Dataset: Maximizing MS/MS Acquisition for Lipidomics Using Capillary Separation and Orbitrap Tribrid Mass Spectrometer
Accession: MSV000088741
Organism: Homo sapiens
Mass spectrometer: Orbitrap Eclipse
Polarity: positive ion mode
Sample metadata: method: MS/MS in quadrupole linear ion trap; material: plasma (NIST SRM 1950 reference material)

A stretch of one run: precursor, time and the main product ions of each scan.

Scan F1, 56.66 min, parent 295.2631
73.0390|205
90.9901|220
225.0560|999
227.0350|138

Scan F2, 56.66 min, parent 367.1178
54.9961|73
58.9610|277
69.0040|62
70.9990|67
81.0021|54
84.9651|153
95.0170|68
97.1240|56
101.0460|65
101.9700|173
107.0061|175
108.9820|62
117.1061|56
123.1411|96
124.9410|49
159.9690|76
160.8390|49
167.0220|46
177.0901|54
186.8920|50
196.9980|999
226.0170|255
226.9240|90
237.0430|60
244.0440|723
269.0600|60
275.7340|47
277.3150|54
278.1820|55
298.7931|77
303.8640|82
307.0531|54
308.2300|67
348.8300|49
349.3011|83
356.7250|53

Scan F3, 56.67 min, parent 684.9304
72.9500|140
91.0250|334
91.9740|134
167.1061|99
221.1040|262
222.0230|170
226.0520|151
228.0660|98
239.0221|367
240.2170|212
242.0530|105
257.0220|66
282.2160|93
285.1010|211
285.9771|146
298.8081|91
300.1930|78
355.0330|409
356.0490|630
358.9331|754
359.8780|999
361.2010|94
418.9770|98
420.3740|143
428.7680|204
429.1350|189
429.4440|228
430.0650|811
458.9250|113
476.9531|160
495.5370|114
505.7750|113
515.9120|149
553.0380|243
625.4300|74
684.9230|97

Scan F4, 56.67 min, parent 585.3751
83.9220|127
92.9660|122
102.0891|683
123.0630|189
128.0890|100
130.0010|235
155.1310|151
167.8990|119
175.9551|168
183.8830|592
184.1890|299
202.1030|540
204.9670|135
241.1310|126
276.0780|118
283.9740|377
284.3150|565
287.1780|150
337.9120|136
385.2470|837
406.7310|124
410.1860|146
411.2960|143
422.4130|323
427.3610|129
432.9140|293
439.0181|148
441.7810|101
442.7280|231
445.1350|139
467.3120|288
468.9241|206
470.1010|158
485.4601|999
507.7801|217
540.9091|278

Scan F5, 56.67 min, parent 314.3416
56.9390|55
78.9290|58
81.0461|444
91.0461|902
92.0220|535
99.0100|106
148.9830|353
149.9250|285
225.1400|999
226.0361|44

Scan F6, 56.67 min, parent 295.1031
54.9360|319
69.9551|111
71.0310|88
75.0770|129
80.9680|140
81.9880|163
84.1131|131
87.9250|144
90.9490|523
91.9521|114
92.9800|155
96.0351|88
98.9650|475
111.9100|120
151.0431|123
154.1800|86
162.9140|96
182.0241|172
224.8220|192
225.1290|258
226.1331|872
227.1220|999
227.8740|794
228.2220|969
229.0040|367
230.0681|246
231.9571|83
234.9570|88
236.8951|80
238.1240|185
263.2020|115
266.1560|132
268.1801|97
280.0010|106
282.0370|147
283.9600|411

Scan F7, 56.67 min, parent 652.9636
200.1741|45
236.9220|49
238.9581|48
268.3380|55
290.0830|47
346.9060|63
355.0620|50
356.8000|155
357.1121|61
371.7301|114
381.3701|49
384.3970|65
384.8460|275
385.2570|58
385.8580|76
399.8230|237
426.7890|236
427.9720|54
442.0050|224
468.8170|677
469.3850|72
483.8951|233
510.4680|69
510.8250|765
515.0941|55
517.6080|56
519.2700|52
525.8790|535
551.9540|48
553.0001|999
553.5591|112
558.1370|61
585.0010|187
585.3730|57
607.2711|66
635.0081|61

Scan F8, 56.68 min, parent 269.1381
54.8980|309
55.8971|126
57.0370|305
67.0030|43
68.9831|46
71.0410|202
80.9790|55
82.1060|54
83.0880|85
85.0311|61
87.9840|100
89.0970|40
90.8981|40
95.1051|97
99.0270|999
100.0700|448
103.0561|61
111.0850|45
122.0000|40
130.9670|60
135.0620|40
154.8650|60
158.0430|212
170.1650|60
170.8990|48
196.1390|60
198.7710|352
199.8241|93
207.7760|95
212.7491|50
214.2431|63
218.0340|120
228.0100|725
232.7480|154
235.2221|56
253.0910|56

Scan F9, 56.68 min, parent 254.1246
54.9430|63
57.0010|205
68.9301|50
71.9870|70
83.0590|77
87.1220|88
93.0190|48
95.0930|999
96.9601|107
98.9870|112
107.0050|54
109.0061|58
121.9031|100
123.1401|41
125.0510|129
138.1091|83
139.9901|70
140.9521|76
141.9000|75
144.9970|50
151.8710|59
153.0740|51
158.9340|52
161.1351|139
164.0411|46
167.0590|55
180.9530|95
193.9140|46
196.9690|148
198.0621|116
199.9400|196
209.0030|300
209.9891|69
226.2070|55
237.1400|44

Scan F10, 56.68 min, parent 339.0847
56.9170|999
69.0400|554
71.0871|675
83.0900|201
85.0970|638
90.9451|146
92.9780|168
95.0400|351
96.0610|160
111.1371|708
121.0930|187
122.9370|164
133.0700|157
135.1360|258
138.0690|165
139.0010|154
151.0010|247
155.9820|145
160.9280|144
163.1250|182
173.1231|202
175.9550|241
207.1691|230
215.1251|168
243.0720|326
244.0391|547
264.9730|204
268.9410|177
273.0270|211
281.1060|198
283.1350|465
295.0040|184
306.9050|184
311.0270|195
321.2010|371
337.0550|178

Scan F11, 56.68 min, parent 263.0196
57.0861|155
57.9901|160
88.0670|103
101.0331|344
107.0831|142
108.8500|252
115.0810|208
132.0110|132
133.8480|175
135.1121|115
152.8920|160
159.9711|234
161.2010|138
162.0291|999
162.9240|144
164.0680|257
171.8760|141
178.1480|107
180.9640|145
182.1620|224
188.8250|120
189.9701|119
190.9760|118
200.0020|142
203.8510|149
206.0751|159
207.0841|106
218.0640|593
218.8871|119
219.9560|170
221.9130|261
235.9410|311
236.8790|150
245.7350|152
246.1331|380
246.8941|172

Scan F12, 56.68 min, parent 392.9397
56.9370|130
57.9621|123
81.1090|173
100.0350|186
109.9830|116
123.1290|349
149.0180|771
149.9201|558
150.8390|231
151.1810|295
160.0260|165
163.0150|151
169.8700|421
172.8560|150
209.2550|141
217.0010|285
219.0261|427
225.0871|135
232.0600|302
244.0340|448
244.8250|999
245.2450|194
248.2740|137
260.1130|135
263.0560|352
277.9370|141
281.1250|147
287.2360|129
287.7001|470
290.7090|270
309.2701|127
319.3770|126
347.6790|191
350.9011|160
376.2170|152
382.6570|121

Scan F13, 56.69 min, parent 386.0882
72.0510|168
80.9191|128
91.0051|567
100.8971|161
123.1221|166
129.0890|657
130.0721|250
147.0260|999
149.0490|201
163.8160|318
166.8961|265
177.0680|201
192.0931|209
223.0871|414
225.0211|408
226.2430|281
227.1461|335
228.0871|300
228.9770|245
240.8361|295
241.1740|250
247.9880|355
268.9160|405
272.7510|175
284.1671|159
284.8501|193
286.8781|478
287.2620|129
299.3540|187
303.0821|194
315.0831|142
328.9711|259
343.8201|142
355.8690|207
371.8581|160
373.9901|167

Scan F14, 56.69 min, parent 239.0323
56.9620|156
58.9491|83
69.0270|76
73.0800|287
80.9480|42
89.0581|250
90.9940|560
95.0590|144
97.0580|95
105.0470|208
108.9780|122
121.0461|49
123.1200|102
133.0370|100
148.9921|79
161.1030|40
163.1860|49
165.1451|52
221.1250|999

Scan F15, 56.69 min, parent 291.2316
44.9560|139
54.9440|95
56.9070|999
69.0720|112
71.0580|155
85.0880|217
97.0690|98
99.0020|94
100.9370|105
105.0900|134
120.9791|760
123.0081|176
125.0720|71
131.1010|121
134.9220|78
137.1650|106
140.9430|82
147.0721|118
153.1180|94
158.0361|86
160.8800|194
163.0601|78
173.0470|79
179.0431|75
185.1280|120
187.0640|79
197.0940|412
202.9750|74
207.1400|121
213.2720|100
217.0581|135
219.0361|174
231.0811|99
245.1610|83
249.9790|69
273.0470|257

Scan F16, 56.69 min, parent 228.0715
54.9490|999
55.9240|506
57.0111|207
57.9520|50
59.9310|271
66.9510|41
68.9590|79
70.9821|91
72.9860|213
74.0660|85
83.0760|386
88.0780|173
93.0131|41
95.0000|155
96.0680|57
97.0191|53
98.0921|44
123.0391|45
124.9860|50
133.0920|96
146.0661|85
186.0130|52
199.9540|237
209.8540|66
210.1650|43
217.8950|40

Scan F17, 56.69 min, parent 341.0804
56.9470|45
73.0480|813
75.0160|47
91.0660|845
99.0480|999
224.9221|43
285.3260|43
298.9951|51
324.9620|315

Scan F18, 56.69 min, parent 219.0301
76.9800|168
95.1070|999
105.0450|152
140.9751|309

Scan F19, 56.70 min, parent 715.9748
85.9980|149
325.9340|161
372.7461|187
382.8080|211
384.6960|589
398.7131|133
399.1990|128
399.6780|205
400.6980|208
401.0870|140
407.0380|122
425.4870|122
426.0261|130
426.7971|983
441.7410|572
468.7630|999
469.4410|191
483.7090|235
484.9820|151
495.9001|133
510.8871|858
514.8060|514
521.4940|122
521.9360|156
526.8710|230
542.7971|364
552.3020|186
564.6490|144
564.9920|260
578.8660|472
579.1830|154
591.7310|233
592.1330|153
592.8840|148
606.0940|603
701.7850|133

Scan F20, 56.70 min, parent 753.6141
184.1370|999
185.0661|377
186.0270|78
485.9800|45
508.2471|55
522.8381|90
570.2430|72
570.5920|312
572.1011|79

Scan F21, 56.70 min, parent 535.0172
85.9001|118
90.8921|322
148.9041|279
169.1210|215
211.0800|186
221.1440|530
222.0251|190
223.1660|118
225.0811|496
226.0261|320
227.1091|872
239.0791|999
239.9850|421
241.0280|796
245.0691|376
263.0050|345
270.7940|123
285.3080|147
286.7620|140
288.9751|122
295.0400|168
296.1261|176
298.7860|210
299.9680|396
300.8690|377
312.0800|125
357.1771|209
365.8000|187
393.9651|286
411.4821|150
411.8620|497
421.0651|131
437.7691|141
456.3531|196
481.2740|144
517.3461|329

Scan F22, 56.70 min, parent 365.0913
69.0120|177
90.9220|261
97.1060|211
98.8850|248
119.1051|221
120.0711|284
120.9690|249
136.9841|440
148.9870|313
155.1490|282
186.1731|212
213.9410|276
218.8700|183
221.2341|295
224.0010|277
233.1081|189
235.1050|180
239.0401|213
244.8731|333
251.7591|173
258.0961|184
258.7610|199
264.2300|326
271.2420|234
277.2831|242
278.9151|174
279.9110|255
296.1250|185
301.0360|462
302.9050|999
305.0941|286
308.9890|210
315.2680|216
336.9410|628
337.3900|368
350.8970|237

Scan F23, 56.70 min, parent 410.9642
109.0830|96
151.1451|141
181.2270|89
219.0631|202
230.0300|213
230.7490|113
231.2740|118
238.2490|76
240.8140|154
243.8400|197
244.9501|525
246.1060|240
251.1521|137
263.3230|277
264.1761|80
264.8571|79
269.7380|75
270.1820|155
270.8751|255
271.8940|92
273.1341|522
276.2370|84
283.1450|131
288.0740|127
288.9160|501
294.9360|75
303.0910|161
319.2910|76
327.0130|999
354.2290|132
354.9690|170
368.8750|144
369.3391|258
382.9771|78
393.2050|116
393.9320|100

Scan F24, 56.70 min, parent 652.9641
130.0361|129
241.0600|106
254.2050|183
270.1671|113
330.3940|187
348.7170|189
356.7021|147
357.7210|116
384.7910|343
392.1651|126
400.7941|282
401.1260|125
401.7700|199
412.2180|211
413.2330|130
427.4490|141
428.0230|625
438.8710|171
442.8060|391
469.6860|324
470.0301|213
484.9711|125
485.9601|122
501.6650|154
511.9861|999
515.8260|120
521.0780|129
525.4550|101
526.9220|771
553.8481|526
554.2630|619
554.9060|122
585.9610|286
586.7050|113
593.5060|162
612.1800|164

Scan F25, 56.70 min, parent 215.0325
44.9141|78
54.9590|254
56.9170|221
67.0181|111
69.0290|214
71.0810|73
72.9740|90
80.9240|213
94.8930|120
96.1320|61
97.0640|86
99.0830|140
100.0540|521
105.0810|107
109.0780|188
110.9831|113
121.0370|999
122.9260|113
127.1150|134
128.0390|280
128.9491|70
131.0200|81
133.0811|66
141.1450|82
145.0960|132
155.0840|72
157.0261|63
158.0451|86
158.9870|172
167.9701|110
170.1291|98
172.9350|71
180.0510|325
187.0600|77
197.1261|111
198.0811|75

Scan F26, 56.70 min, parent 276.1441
54.9870|149
67.0690|48
70.9601|72
85.1080|68
92.9280|193
98.0630|56
99.0770|999
100.1310|43
105.0901|164
117.1490|41
123.0640|42
123.8560|67
135.0180|330
145.8531|63
150.0860|111
159.0710|61
162.0101|76
166.9681|62
170.0140|51
171.1230|61
174.1651|66
174.9410|62
183.9241|75
184.9391|60
197.0090|112
203.8070|51
215.1801|105
217.8901|71
219.0460|47
219.9520|205
232.1860|45
232.9940|53
234.9720|55
241.2291|42
258.0540|42
260.8231|55

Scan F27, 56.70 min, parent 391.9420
56.9801|85
71.0621|116
99.0410|113
142.0570|61
142.9711|46
148.9951|999
149.9521|515
159.9261|59
166.9600|138
172.0570|46
234.0530|40
244.0010|85
268.7870|46

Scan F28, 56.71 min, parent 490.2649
87.0690|67
88.8851|116
99.0540|999
104.8920|83
119.8560|93
146.9300|56
148.9070|99
175.0611|124
222.0810|106
227.8530|83
257.2751|95
269.7380|136
271.0900|141
313.0630|166
330.8251|120
355.0230|179
368.0700|116
371.2260|213
382.8981|82
401.0521|90
401.9750|277
402.3220|95
403.2790|72
411.0240|66
415.4440|114
418.8010|76
419.3490|80
419.9150|176
422.1840|131
426.9850|105
430.0850|134
434.4241|59
438.0690|74
459.6780|66
473.1260|87
481.2641|229

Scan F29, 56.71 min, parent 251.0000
53.0650|111
57.0710|513
58.9420|358
67.0600|111
68.9760|96
71.0310|134
88.1180|301
96.9400|174
99.0891|133
101.1010|408
105.0150|118
116.0040|90
118.9020|186
120.9881|131
122.9650|140
123.9980|206
140.0910|123
147.9040|145
150.1510|249
160.9591|328
161.9940|450
165.8610|393
173.1111|214
176.2120|165
177.1580|134
186.2261|159
190.0961|156
194.0831|593
201.9660|199
203.8220|160
204.1560|352
206.1540|244
207.0351|90
221.8930|220
232.0330|999
239.9650|133

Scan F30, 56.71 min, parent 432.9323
74.8850|60
99.0431|999
148.9100|60
208.9370|104
210.9720|231

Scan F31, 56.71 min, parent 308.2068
56.9191|393
58.9220|510
71.0860|67
72.9740|176
81.0620|73
87.9610|58
88.9050|107
90.9731|86
96.0420|61
96.9650|75
101.0281|999
106.9251|121
109.1400|47
115.0951|176
119.9551|49
120.9101|61
123.1210|137
129.0721|147
150.0540|46
151.0770|58
157.0420|50
164.1560|128
170.9561|119
175.1370|98
197.0290|74
199.2010|56
214.2640|45
220.0271|158
221.8820|71
254.0550|65
261.9151|48
272.1200|44
280.0191|45
290.1880|188

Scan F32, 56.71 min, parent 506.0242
72.0930|384
72.9930|628
123.1170|365
125.1050|489
127.9840|421
149.9841|465
158.8600|349
168.1150|358
168.8820|378
210.2200|365
216.9751|370
243.1840|421
244.9660|466
283.1840|720
286.2680|354
288.7160|497
302.9111|430
340.7850|644
364.7910|372
372.7510|432
382.8980|999
389.8790|402
395.8401|563
399.8720|453
401.6900|392
402.0990|573
404.1340|744
406.1350|375
417.8040|422
446.2930|672
446.9311|361
456.8350|521
459.6670|419
462.0410|416
470.2420|479
488.1180|769

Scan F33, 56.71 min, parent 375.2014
71.0830|140
73.0121|89
75.1090|83
90.9620|257
93.0511|146
99.0861|999
108.9300|82
112.9160|86
123.0800|262
133.1130|87
145.1481|81
169.0080|106
177.8581|88
213.2361|96
214.1290|226
215.0580|109
219.0370|86
220.0490|91
234.0731|96
236.9980|100
245.1020|88
251.9210|271
268.8430|81
269.9930|347
271.1261|100
285.0980|126
286.9180|271
288.2340|134
289.1260|199
313.3240|138
314.9400|102
317.3000|92
327.2810|83
339.2150|81
347.1100|145
357.1070|352

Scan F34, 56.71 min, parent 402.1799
54.9580|84
72.9390|162
74.0101|61
90.9930|130
98.9321|999
99.9901|436
129.0531|81
149.0790|191
150.0441|84
156.9280|40
166.9951|214
167.9791|122
171.0610|145
185.0800|83
221.0890|333
222.0721|593
225.0800|909
226.0450|765
226.8370|53
227.2470|78
228.0780|121
238.9160|242
239.2880|198
240.0700|678
281.9330|63
295.0360|174
296.0400|752
299.0980|116
300.0690|338
312.9930|59
313.8540|105
314.2640|199

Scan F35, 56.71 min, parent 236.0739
44.9020|35
56.9530|317
58.0250|81
58.9041|36
71.0370|28
76.9970|21
86.9391|20
89.0600|25
95.0750|167
104.1270|86
115.0351|20
121.1130|22
123.0280|22
124.1120|20
133.0280|76
140.9250|213
155.0750|31
159.1411|37
161.9091|37
176.9560|19
179.0910|79
179.8760|35
180.1891|258
218.2230|30
219.0720|476
236.0740|999

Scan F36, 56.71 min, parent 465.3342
56.9370|230
71.0720|137
73.9230|76
85.0661|111
90.8910|220
148.9721|300
168.9400|92
181.0650|74
194.1940|77
208.8430|100
221.0150|92
227.2331|80
227.7860|174
233.2460|75
239.2340|103
270.2040|93
279.0361|154
317.8540|97
325.9340|76
341.9990|100
342.7540|84
343.1290|162
343.8351|131
344.1611|198
353.4150|75
359.0891|162
359.9590|339
360.9810|513
361.9101|999
395.2150|81
405.3040|153
417.2161|115
429.8140|119
430.2620|173
432.0490|732
448.0921|99

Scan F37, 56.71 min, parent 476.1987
149.0250|452
149.9930|461
150.9791|598
166.9650|439
167.9310|479
168.9960|269
170.0191|366
221.1031|280
222.1660|594
223.1071|933
223.9521|509
224.8941|283
225.9570|537
227.0620|753
228.0370|415
228.9361|287
238.9980|264
240.1210|999
240.7400|398
241.1180|480
242.0880|317
281.9500|242
296.1091|701
296.8600|473
297.2151|477
298.1010|757
299.0280|221
300.1501|422
300.9901|922
302.0101|514
316.0940|317
371.0530|485
371.8800|622
372.2030|656
393.1620|223
426.1850|251

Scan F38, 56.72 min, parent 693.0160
115.0040|100
226.9440|89
238.0181|119
303.2840|80
331.1380|98
354.2801|181
360.8630|134
366.9620|131
367.4080|84
374.6710|78
378.6901|80
381.0840|146
383.0820|200
383.8730|163
412.8630|95
419.9661|80
424.8761|293
442.7430|103
466.4590|111
466.7980|128
467.2070|81
475.2850|102
480.9640|127
481.6680|98
482.0850|283
493.4470|78
494.9790|126
506.0060|78
508.4920|122
508.9620|267
524.0060|454
544.6221|145
550.9890|999
555.8571|139
582.9320|310
584.4230|79

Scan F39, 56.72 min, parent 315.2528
54.9710|435
58.0410|274
71.0270|254
74.0820|271
82.0871|296
83.0090|219
85.0171|186
90.9951|605
92.0670|358
98.9111|251
102.0270|450
107.9820|279
111.0460|360
112.0431|214
115.9490|213
121.0940|208
121.8761|353
123.1570|469
139.0630|999
140.0470|968
149.0850|366
181.0470|225
186.0660|380
203.1011|783
204.1440|621
211.2480|219
216.0330|610
225.1651|313
227.2021|449
228.2210|263
257.1560|420
258.2681|188
260.0580|465
271.0920|190
274.2220|207
281.1541|313

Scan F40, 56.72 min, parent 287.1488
55.0220|142
56.9240|145
62.9110|174
69.0110|470
81.0390|139
83.0330|109
95.1100|94
97.1181|107
99.0400|965
109.1030|133
111.1060|523
118.9831|93
125.0420|233
133.0921|92
133.9260|125
143.9770|100
145.1150|115
147.0290|117
160.8280|185
161.8940|999
163.0670|245
163.9511|138
171.8581|101
215.0000|142
215.9001|303
218.0101|794
219.0430|98
220.0670|220
224.7971|155
229.0830|94
235.8650|188
245.0160|108
245.9971|187
269.0630|158
270.2191|96
270.9160|134
